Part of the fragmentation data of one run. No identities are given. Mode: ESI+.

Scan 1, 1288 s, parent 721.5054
184.073  100 / 185.077  10

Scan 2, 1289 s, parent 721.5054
183.992  100 / 703.362  28 / 685.350  20 / 704.444  17 / 184.926  15 / 661.536  10 / 663.635  7 / 603.280  6 / 662.392  5 / 636.410  5 / 653.483  4

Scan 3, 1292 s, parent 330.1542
330.151  100 / 186.116  32 / 270.234  19 / 268.257  16 / 312.258  16 / 207.222  10 / 269.284  6 / 145.144  6 / 272.165  5 / 258.161  4 / 237.280  4 / 143.041  4 / 144.041  3 / 255.308  3 / 313.242  3 / 220.205  3 / 271.104  2 / 262.034  2 / 201.125  2 / 227.210  2 / 130.170  2 / 187.133  2 / 223.108  2 / 272.859  2 / 286.153  2 / 213.156  2 / 229.177  1 / 248.103  1

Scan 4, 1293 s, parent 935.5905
635.443  100 / 613.269  50 / 669.331  29 / 557.207  23 / 369.182  23 / 447.287  16 / 313.120  14 / 181.026  7

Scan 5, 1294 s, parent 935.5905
635.440  100 / 879.499  25 / 669.347  24 / 613.273  9

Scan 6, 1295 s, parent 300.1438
283.203  100 / 282.260  73 / 240.175  30 / 226.195  28 / 272.099  25 / 186.095  24 / 188.036  23 / 254.791  10 / 133.109  9 / 109.046  9 / 197.879  8 / 241.876  7 / 148.009  7 / 73.892  5 / 285.872  5 / 265.097  5 / 262.247  4

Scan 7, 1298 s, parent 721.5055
184.073  100 / 667.480  31 / 185.076  11 / 254.245  10 / 117.919  9 / 202.861  9 / 149.885  9 / 271.753  8 / 415.495  8 / 493.287  7

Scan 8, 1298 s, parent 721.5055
685.409  100 / 663.183  51 / 703.502  47 / 661.480  42 / 704.512  39 / 184.073  23 / 636.586  18 / 686.316  13 / 702.274  12 / 675.495  11 / 421.286  11 / 663.854  10 / 691.737  10 / 688.328  9 / 603.253  7 / 653.431  7 / 609.361  7 / 283.305  6 / 574.613  6 / 373.092  6 / 275.071  6 / 272.127  6 / 588.388  6 / 712.516  6 / 577.318  5 / 678.649  5 / 419.062  5 / 442.461  5

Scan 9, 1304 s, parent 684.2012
341.018  100 / 355.070  54 / 359.028  43 / 221.084  43 / 429.088  32 / 149.045  19 / 281.051  18 / 225.043  17 / 400.984  15 / 147.066  12 / 207.032  11 / 285.010  11 / 266.999  11 / 239.095  8 / 299.061  7 / 475.003  6 / 223.063  6

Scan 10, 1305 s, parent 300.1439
300.142  100 / 283.187  42 / 282.280  17 / 264.025  11 / 240.192  6 / 225.280  4 / 255.061  4 / 107.142  4 / 163.149  4 / 212.226  4 / 231.265  3 / 245.073  3 / 215.189  3 / 157.025  2 / 232.179  2 / 204.225  2 / 242.055  2

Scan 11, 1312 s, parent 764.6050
184.053  100 / 185.029  29 / 186.056  10

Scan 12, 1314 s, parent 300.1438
283.344  100 / 282.269  65 / 241.111  37 / 242.193  23 / 200.068  18 / 223.079  13 / 265.278  13 / 245.048  12 / 259.043  12 / 168.172  11 / 257.989  11 / 106.122  11 / 198.047  11 / 123.089  11 / 181.834  9 / 232.168  8 / 229.063  8 / 240.038  8 / 212.183  8 / 284.014  8 / 213.884  6

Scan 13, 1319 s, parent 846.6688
504.345  100 / 506.360  41 / 184.073  28 / 146.982  7 / 445.268  6 / 260.030  5 / 275.967  5

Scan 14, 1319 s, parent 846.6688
504.343  100 / 788.657  30 / 506.365  30 / 846.680  28 / 810.700  26 / 811.711  13 / 787.712  8 / 828.756  8 / 786.725  7 / 562.308  5

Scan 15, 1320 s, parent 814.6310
184.021  100 / 814.621  80 / 754.547  14 / 796.584  13 / 755.539  10 / 797.606  8

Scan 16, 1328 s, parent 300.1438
240.157  100 / 270.274  71 / 225.248  61 / 247.253  48 / 129.883  40 / 215.020  34 / 284.212  32 / 210.190  22 / 133.089  16 / 175.124  12 / 149.020  8 / 259.263  7 / 241.101  7

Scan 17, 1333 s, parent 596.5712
579.534  100 / 587.695  71 / 578.685  62 / 561.286  44 / 538.490  32 / 577.776  30 / 553.321  26 / 358.383  22 / 522.341  18 / 588.498  18 / 591.172  17 / 537.674  16 / 576.932  14 / 563.250  13 / 514.712  13 / 346.167  13 / 560.297  12 / 536.853  12 / 301.168  12 / 543.021  11 / 569.180  11 / 505.437  9 / 524.400  9 / 368.294  9 / 386.902  9

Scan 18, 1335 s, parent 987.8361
670.664  100 / 670.334  37 / 614.276  34 / 273.080  26 / 839.698  25 / 157.887  24 / 812.548  23 / 923.549  23 / 445.543  23 / 196.113  22 / 240.797  21 / 235.160  21 / 493.236  20 / 595.767  20 / 194.216  19 / 290.812  19 / 629.030  19 / 127.002  17

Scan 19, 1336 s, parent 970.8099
670.663  100 / 614.275  46 / 670.341  28 / 671.667  21 / 558.213  18 / 482.507  13 / 615.280  12 / 370.189  12 / 369.183  10 / 314.126  8 / 671.341  8 / 669.656  6 / 559.216  4

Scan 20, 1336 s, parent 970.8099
670.637  100 / 670.027  46 / 914.689  23 / 614.288  9 / 913.736  5

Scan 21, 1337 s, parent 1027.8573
970.808  100 / 670.609  6 / 968.919  4

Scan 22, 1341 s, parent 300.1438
283.273  100 / 282.289  48 / 259.170  7 / 254.017  6 / 198.124  4

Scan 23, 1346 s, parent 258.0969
241.152  100 / 240.200  98 / 199.925  48 / 197.970  42 / 183.172  29 / 230.168  27 / 201.016  25 / 217.005  23 / 216.074  18 / 185.907  16 / 224.176  16 / 171.173  11 / 213.949  11 / 81.080  11 / 226.229  10 / 221.268  8 / 223.140  7 / 168.997  7 / 157.184  6 / 222.178  6 / 168.097  6 / 148.138  5 / 184.006  5 / 107.126  5 / 116.953  5 / 229.016  5 / 225.254  4 / 75.999  4

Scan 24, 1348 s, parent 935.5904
635.443  100 / 613.269  54 / 669.331  28 / 369.183  26 / 557.207  26 / 447.287  18 / 313.120  17 / 181.026  9 / 636.448  7

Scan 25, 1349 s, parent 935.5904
635.456  100 / 879.523  25 / 669.320  24 / 613.261  9

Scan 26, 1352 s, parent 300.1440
283.246  100 / 282.233  94 / 255.216  34 / 240.119  33 / 149.143  27 / 291.141  27 / 258.241  24 / 241.765  21 / 181.184  17 / 271.301  17 / 238.254  17 / 89.982  17 / 264.190  13 / 173.089  13 / 207.206  13 / 200.199  7 / 192.175  5

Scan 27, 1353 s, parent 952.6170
237.079  100 / 311.098  5 / 163.061  4

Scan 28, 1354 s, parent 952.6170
903.205  100 / 935.617  54 / 904.221  20 / 236.995  13 / 934.869  9 / 681.130  7 / 902.036  7 / 916.625  6 / 845.564  5 / 894.639  5 / 836.780  4 / 875.636  4

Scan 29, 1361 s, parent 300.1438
283.308  100 / 215.191  26 / 225.251  15 / 241.272  14 / 240.126  12 / 206.183  12 / 212.169  10 / 255.936  8 / 130.044  6 / 258.183  5

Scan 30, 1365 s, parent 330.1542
330.150  100 / 312.235  28 / 268.188  25 / 270.166  25 / 185.993  21 / 311.240  13 / 145.068  11 / 207.092  11 / 313.324  9 / 272.095  6 / 238.301  5 / 294.117  5 / 270.923  5 / 258.180  5 / 171.083  5 / 269.247  5 / 256.263  4 / 148.036  4 / 142.854  3 / 255.234  3 / 284.253  3 / 286.126  2 / 295.095  2 / 237.267  2 / 213.077  2 / 187.031  2 / 229.100  1 / 273.193  1

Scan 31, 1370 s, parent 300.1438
283.313  100 / 143.127  8 / 152.947  6 / 147.107  5 / 279.911  5 / 211.928  5 / 272.282  5 / 168.167  4

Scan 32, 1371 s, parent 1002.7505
254.247  100 / 983.702  20 / 984.700  13 / 282.279  6

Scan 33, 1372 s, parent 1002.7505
254.186  100 / 651.502  24 / 749.519  10 / 282.324  8 / 748.559  8 / 984.750  8 / 983.938  8 / 985.850  6

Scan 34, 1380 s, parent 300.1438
283.228  100 / 264.989  33 / 282.152  32 / 240.094  31 / 229.198  26 / 185.006  21 / 172.041  20 / 198.089  14 / 258.251  13 / 286.144  12 / 242.165  11 / 241.045  10 / 168.008  9 / 184.199  9 / 280.278  9 / 226.138  8 / 171.126  8 / 259.931  5

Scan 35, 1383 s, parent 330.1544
330.156  100 / 186.058  23 / 145.104  14 / 258.098  3

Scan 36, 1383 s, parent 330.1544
330.151  100 / 186.084  24 / 270.320  19 / 312.331  17 / 268.243  11 / 311.256  11 / 207.161  8 / 313.194  7 / 256.275  6 / 258.000  4 / 130.118  3 / 272.199  3 / 255.244  3 / 238.297  2 / 262.144  2 / 169.110  2 / 271.130  2 / 143.038  2 / 233.086  2 / 273.278  2 / 285.318  2 / 134.964  1 / 227.197  1 / 97.102  1 / 144.034  1 / 293.343  1 / 216.086  1 / 185.066  1

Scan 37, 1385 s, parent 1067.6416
955.519  100 / 899.456  99 / 843.394  78 / 787.330  18 / 1011.583  16

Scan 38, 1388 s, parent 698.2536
221.084  100 / 225.043  45 / 281.051  45 / 149.045  35 / 295.103  32 / 207.032  31 / 147.066  21 / 299.062  19 / 239.095  19 / 369.122  13 / 355.070  9 / 209.011  4

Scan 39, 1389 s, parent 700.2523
221.084  100 / 225.043  43 / 149.045  41 / 281.051  35 / 207.032  33 / 223.081  31 / 222.085  26 / 147.066  25 / 295.103  22 / 283.048  20 / 239.095  17 / 299.062  14 / 282.051  13 / 227.039  13 / 297.100  13 / 209.028  11 / 226.043  10 / 296.103  10 / 371.120  9 / 301.059  9 / 208.032  7 / 369.122  7 / 151.042  7 / 357.067  6 / 241.091  6 / 300.062  6 / 240.096  6 / 355.071  5

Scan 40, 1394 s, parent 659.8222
336.194  100 / 650.940  68 / 642.454  60 / 641.453  53 / 599.656  17 / 600.902  16 / 624.520  14 / 601.607  13 / 623.465  13 / 337.119  12 / 631.417  11 / 547.342  10 / 613.475  9 / 377.810  8 / 649.119  8 / 616.702  8 / 459.098  7 / 460.377  7 / 407.188  7 / 425.367  6 / 515.662  6 / 591.589  6 / 627.197  5 / 318.181  5 / 621.717  5 / 437.686  4 / 418.471  4 / 585.559  4

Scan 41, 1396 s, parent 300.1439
300.144  100 / 299.350  15 / 300.355  2 / 300.059  1 / 300.216  1 / 300.263  1

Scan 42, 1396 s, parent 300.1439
283.204  100 / 282.116  60 / 240.098  29 / 243.244  16 / 268.294  11 / 169.203  9 / 180.220  8 / 214.939  7 / 206.038  7 / 186.028  5 / 244.137  4

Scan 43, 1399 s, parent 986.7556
254.248  100 / 986.750  42 / 120.966  19 / 733.505  13 / 635.534  11 / 374.206  10 / 282.279  9 / 375.212  8 / 732.506  7 / 939.689  5 / 634.526  4 / 734.495  4

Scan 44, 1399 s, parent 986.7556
254.238  100 / 733.555  30 / 732.524  28 / 282.252  16 / 731.527  11 / 635.591  10 / 374.159  7 / 968.940  5

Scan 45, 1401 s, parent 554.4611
553.459  100 / 554.462  41 / 553.638  32 / 554.356  4 / 554.635  3 / 553.746  1 / 553.789  1

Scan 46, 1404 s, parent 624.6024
313.324  100 / 588.349  56 / 606.604  47 / 568.301  46 / 383.307  42 / 607.589  36 / 183.132  32 / 213.102  31 / 579.456  30 / 144.142  29 / 147.127  29 / 255.114  28 / 396.275  27 / 615.420  24 / 566.536  24 / 193.139  22 / 412.283  21 / 237.289  20 / 198.193  20 / 145.141  20 / 368.296  20 / 314.310  20 / 201.235  19 / 340.165  19 / 506.930  19 / 187.183  18 / 580.578  18 / 240.258  18

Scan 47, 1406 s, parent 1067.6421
955.518  100 / 899.456  22 / 1011.580  11 / 843.393  4

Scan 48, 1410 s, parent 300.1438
283.303  100 / 282.279  14 / 281.320  4 / 227.148  4

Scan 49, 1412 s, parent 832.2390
355.070  100 / 281.051  59 / 221.084  52 / 341.018  33 / 149.045  27 / 299.062  24 / 415.037  22 / 285.009  18 / 266.999  17 / 147.066  17 / 225.043  15 / 400.984  14 / 359.029  13 / 239.095  10 / 207.032  10 / 326.966  9 / 344.977  7 / 429.089  5

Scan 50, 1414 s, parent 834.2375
184.073  100 / 355.070  21 / 221.084  16 / 281.051  15 / 357.068  14 / 149.045  10 / 356.070  9 / 341.017  6 / 285.010  5 / 147.065  5 / 299.061  5 / 283.048  5 / 125.000  5 / 267.000  4 / 282.051  4

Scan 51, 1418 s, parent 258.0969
240.219  100 / 241.266  92 / 172.089  47 / 239.287  38 / 200.049  37 / 197.979  31 / 228.017  25 / 158.126  25 / 230.259  24 / 214.209  21 / 216.192  20 / 227.006  16 / 215.267  15 / 245.965  13 / 223.112  13 / 200.922  12 / 217.038  11 / 186.087  11 / 121.145  10 / 191.198  10 / 201.891  10 / 189.954  8 / 186.991  7 / 98.059  6 / 159.161  6 / 157.124  5 / 213.075  4

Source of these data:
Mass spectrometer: LTQ Velos ETD
Run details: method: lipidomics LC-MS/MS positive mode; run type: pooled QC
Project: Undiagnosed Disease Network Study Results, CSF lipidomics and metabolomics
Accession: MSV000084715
